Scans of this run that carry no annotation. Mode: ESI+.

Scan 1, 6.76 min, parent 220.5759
STRONG at m/z 105.0343 150.9855 179.0041 197.0139 215.0252.
WEAK at m/z 77.0383 95.0504 160.9915 168.9960 209.0295.

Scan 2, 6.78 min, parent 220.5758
STRONG at m/z 105.0349 150.9859 179.0045 197.0149 215.0249.
WEAK at m/z 77.0382 95.0494 106.0364 168.9974 216.0305.

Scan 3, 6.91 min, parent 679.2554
STRONG at m/z 337.1081 365.1393.
WEAK at m/z 89.0604 133.0867 337.2100 338.1104 366.1426 367.1441.

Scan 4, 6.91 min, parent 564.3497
STRONG at m/z 89.0600 121.0661 133.0871 177.1127 247.2081 407.2086 451.2315 495.2647 561.3994 562.4034.

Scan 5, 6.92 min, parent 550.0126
STRONG at m/z 89.0595 121.0667 133.0874 144.0782 177.1140 247.2083 277.1033 337.1089 407.2060 451.2321.

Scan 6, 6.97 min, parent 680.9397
STRONG at m/z 133.0879 337.1093 365.1409.
WEAK at m/z 89.0603 166.0943 177.1165 247.2091 291.2354 338.1130 366.1460.

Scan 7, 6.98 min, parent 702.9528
STRONG at m/z 89.0605 121.0679 133.0878 144.0785 177.1152 247.2081 291.2368 365.1411.
WEAK at m/z 407.2091 451.2376.

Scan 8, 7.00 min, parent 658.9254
STRONG at m/z 89.0604 121.0665 133.0876 144.0796 147.0820 166.0930 177.1164 247.2097 365.1379.
WEAK at m/z 407.2110.

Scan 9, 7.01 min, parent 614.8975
STRONG at m/z 89.0599 121.0655 133.0880 144.0801 166.0941 177.1149 247.2083 291.2355 337.1080 495.2595.

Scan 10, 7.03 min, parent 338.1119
STRONG at m/z 105.0359 338.1138.

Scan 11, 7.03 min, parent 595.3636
STRONG at m/z 595.3617.
WEAK at m/z 89.0605 121.0667 133.0861 166.0920 177.1143 247.2114 592.3536 592.8546 593.3552.

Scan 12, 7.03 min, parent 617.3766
STRONG at m/z 477.9944 540.0112 558.0213 617.3759.
WEAK at m/z 319.2282 393.9736 413.9780 415.9795 455.9907 475.9993.

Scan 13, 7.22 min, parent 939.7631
STRONG at m/z 357.2356 639.4924 640.4957.
WEAK at m/z 339.2236 358.2378 375.2461 376.2476 635.4608 636.4635 641.4964.

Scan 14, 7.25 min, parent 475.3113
STRONG at m/z 473.3474 475.3096.
WEAK at m/z 133.0868 277.0989 339.2181 357.2316 449.1689 450.2843 472.2975 472.8034.

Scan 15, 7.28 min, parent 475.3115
STRONG at m/z 473.3482 475.3106.
WEAK at m/z 89.0597 375.2525 472.2980 472.8087.

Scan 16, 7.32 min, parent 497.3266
STRONG at m/z 497.3242.
WEAK at m/z 89.0589 133.0853 166.0906 177.1116 251.0871 415.1864 494.3178 494.8197 495.3185.

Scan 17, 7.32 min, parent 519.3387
STRONG at m/z 517.3754 519.3391.
WEAK at m/z 89.0601 133.0880 144.0782 184.0765 357.2310 449.1717 516.3288 516.8341.

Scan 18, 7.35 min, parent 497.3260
STRONG at m/z 497.3259.
WEAK at m/z 89.0588 133.0864 177.1117 333.1876 494.3120 494.8197 495.3177.

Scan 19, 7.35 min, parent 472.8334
STRONG at m/z 89.0595 133.0871 177.1140 232.0553 251.0792 289.1684 333.1916 471.3328.

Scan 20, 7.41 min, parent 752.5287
STRONG at m/z 752.5273.
WEAK at m/z 337.1118.

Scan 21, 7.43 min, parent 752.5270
STRONG at m/z 751.5245 752.5290.
WEAK at m/z 751.3226.

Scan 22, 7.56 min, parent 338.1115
STRONG at m/z 149.0105 161.0669 207.0582 233.0768 251.0869 277.0961 293.2152 321.1165 338.1138.

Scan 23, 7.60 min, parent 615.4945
STRONG at m/z 89.0605 133.0873 177.1136.
WEAK at m/z 85.0995 178.1205 183.2122 221.1429 415.2548 416.2609 597.4619.

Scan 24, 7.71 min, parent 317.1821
STRONG at m/z 105.0344 149.0615.
WEAK at m/z 106.0364 150.0653 317.1827.

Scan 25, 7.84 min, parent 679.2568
STRONG at m/z 337.1075 365.1401.
WEAK at m/z 338.1104 347.2540 366.1438 367.1443 677.4850.

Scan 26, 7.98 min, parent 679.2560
STRONG at m/z 337.1082 365.1400.
WEAK at m/z 338.1142 353.2669 363.2564 366.1418 367.1429 367.1986 677.4841.

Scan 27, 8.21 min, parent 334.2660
STRONG at m/z 105.0344 149.0613.
WEAK at m/z 93.0716 111.1145 121.1019 135.1171 150.0640 179.0014 197.0146 215.0266.

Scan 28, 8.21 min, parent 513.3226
STRONG at m/z 513.3234.
WEAK at m/z 251.0495 307.1172 363.1787 511.3405.

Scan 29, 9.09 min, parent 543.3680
STRONG at m/z 543.3689.
WEAK at m/z 541.4144.

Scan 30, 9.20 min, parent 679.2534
STRONG at m/z 337.1069 365.1392.
WEAK at m/z 163.0760 321.3191 338.1115 338.3449 339.3498 366.1400 367.1483.

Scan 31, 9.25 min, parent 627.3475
STRONG at m/z 515.2239 516.2249 571.2864 572.2882 624.0366 627.3467.
WEAK at m/z 403.0990 427.3605 459.1605 625.0386.

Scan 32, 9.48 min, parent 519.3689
STRONG at m/z 225.1114.
WEAK at m/z 211.0960 226.1160 517.3947 519.3668.

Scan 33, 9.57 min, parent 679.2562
STRONG at m/z 337.1070 365.1383.
WEAK at m/z 184.0739 185.0796 338.1096 365.0740 366.1403 367.1499 677.4626.

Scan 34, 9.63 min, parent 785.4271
STRONG at m/z 337.1066 471.3105 472.3133.
WEAK at m/z 117.0914 260.2389 338.1107 339.1164 447.2960 473.3196 505.3338.

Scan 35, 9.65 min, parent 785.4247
STRONG at m/z 337.1082 471.3114 472.3145.
WEAK at m/z 117.0903 175.1354 338.1089 447.2969 471.2394 505.3318 679.4608.

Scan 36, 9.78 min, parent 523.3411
STRONG at m/z 523.3409.
WEAK at m/z 225.1074 270.3164 520.4066 520.5892 521.4064.

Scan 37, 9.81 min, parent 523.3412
STRONG at m/z 523.3403.
WEAK at m/z 337.1091 401.3052 507.4284 520.5885 521.4143.

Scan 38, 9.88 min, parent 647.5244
STRONG at m/z 337.1072 647.5251.
WEAK at m/z 321.2401 322.2499 338.1127 349.2750 644.4951 645.3937 645.4864.

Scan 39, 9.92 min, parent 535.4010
STRONG at m/z 225.1106 239.1282 336.8058 381.8020 426.7985 535.4000.
WEAK at m/z 226.1152 236.2373 318.7917 354.8165.

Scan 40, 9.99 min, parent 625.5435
STRONG at m/z 622.0305 623.0339.
WEAK at m/z 393.9717 455.9886 475.9935 477.9892 540.0076 541.0126 558.0182 624.0364.

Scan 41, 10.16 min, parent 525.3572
STRONG at m/z 522.5990 525.3567.
WEAK at m/z 135.1181 236.9828 239.0010 523.4343 523.6054.

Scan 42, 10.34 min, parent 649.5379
STRONG at m/z 337.1067 339.2545 649.5398.
WEAK at m/z 338.1076 340.2532 347.2578 646.5057 647.5145.

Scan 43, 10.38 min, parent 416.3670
STRONG at m/z 151.0765.
WEAK at m/z 122.0732 123.0806 150.0687 152.0816 164.0844 177.0924 191.1083 192.1120 416.3672.

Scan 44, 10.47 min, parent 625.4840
STRONG at m/z 622.0305.
WEAK at m/z 393.9710 423.3652 475.9948 477.9912 540.0073 541.0118 558.0186 623.0339.

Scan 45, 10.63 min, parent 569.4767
STRONG at m/z 567.4620 569.4767.
WEAK at m/z 165.0912 261.1452 283.0364 312.3187 429.3742.

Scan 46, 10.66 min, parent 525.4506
STRONG at m/z 250.2529 522.5980 523.6036 525.4501.
WEAK at m/z 238.2542 251.2595 268.2663 522.5316 523.4337.

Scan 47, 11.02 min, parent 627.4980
STRONG at m/z 317.2120 624.0314 627.4981.
WEAK at m/z 318.2141 319.2225 345.2407 347.2575 542.0069 625.0349 625.4815.

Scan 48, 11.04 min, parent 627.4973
STRONG at m/z 317.2115 411.3647 624.0363 625.4847 627.4954.
WEAK at m/z 318.2135 319.2340 345.2418 347.2568 625.0349.

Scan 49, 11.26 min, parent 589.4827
STRONG at m/z 333.2438 589.4827.
WEAK at m/z 109.1020 149.1340 165.1634 247.2383 255.2329 311.2965 334.2454 587.4641.

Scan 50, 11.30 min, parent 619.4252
STRONG at m/z 337.1682 339.1645 540.0068.
WEAK at m/z 189.0065 203.0221 239.0591 335.1570 338.1708 477.9915 558.0187.

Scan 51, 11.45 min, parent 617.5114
STRONG at m/z 540.0078 617.5140.
WEAK at m/z 337.1681 393.9729 455.9893 475.9970 477.9913 558.0185 615.5010 615.5802.

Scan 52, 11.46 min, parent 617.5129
STRONG at m/z 540.0073 617.5134.
WEAK at m/z 331.9564 337.1674 393.9749 415.9723 455.9885 477.9900 558.0184 615.4960.

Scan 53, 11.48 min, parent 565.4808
STRONG at m/z 264.2711 565.4827.
WEAK at m/z 97.1014 109.0993 245.2308 252.2697 263.2400 265.2765 282.2781 310.3107.

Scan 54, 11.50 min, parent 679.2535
STRONG at m/z 337.1056 365.1376.
WEAK at m/z 338.1086 366.1411 367.1482 409.2765 505.3296 551.3232 663.4482 677.4913.

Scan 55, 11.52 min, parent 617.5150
STRONG at m/z 617.5148.
WEAK at m/z 393.9710 413.9781 415.9837 455.9892 475.9937 477.9904 540.0076 558.0190 615.5015.

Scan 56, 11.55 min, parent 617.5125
STRONG at m/z 540.0049 617.5139.
WEAK at m/z 283.2685 337.1632 393.9713 413.9778 455.9890 475.9923 477.9922 558.0187.

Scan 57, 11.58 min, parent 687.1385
STRONG at m/z 687.1406.
WEAK at m/z 117.0926 371.2445 438.2937 467.3135 467.8151 496.3335 505.3333 679.4612 685.4419.

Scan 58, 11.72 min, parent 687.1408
STRONG at m/z 685.5351 687.1427.
WEAK at m/z 371.2335 377.2668 389.2498 405.3069 409.2823 447.2865 525.8545 611.5027.

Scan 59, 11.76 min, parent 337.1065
STRONG at m/z 189.0061 337.1066.
WEAK at m/z 115.9631 143.0010 155.0016 169.0233 174.9905 199.0034 199.0291 203.0182.

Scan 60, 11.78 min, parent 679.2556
STRONG at m/z 283.2646 337.1080 365.1386.
WEAK at m/z 115.9666 284.2682 338.1129 339.1106 366.1444 676.6200.

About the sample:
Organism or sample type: Homo sapiens
Mass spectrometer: maXis
Study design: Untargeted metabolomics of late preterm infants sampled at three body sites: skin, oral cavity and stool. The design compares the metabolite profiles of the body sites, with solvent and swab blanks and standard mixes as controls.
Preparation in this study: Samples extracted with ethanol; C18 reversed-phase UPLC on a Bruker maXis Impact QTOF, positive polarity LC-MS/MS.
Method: C18 RP-UPLC maXis Impact positive mode
Clinical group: healthy late preterm infant
Material: feces
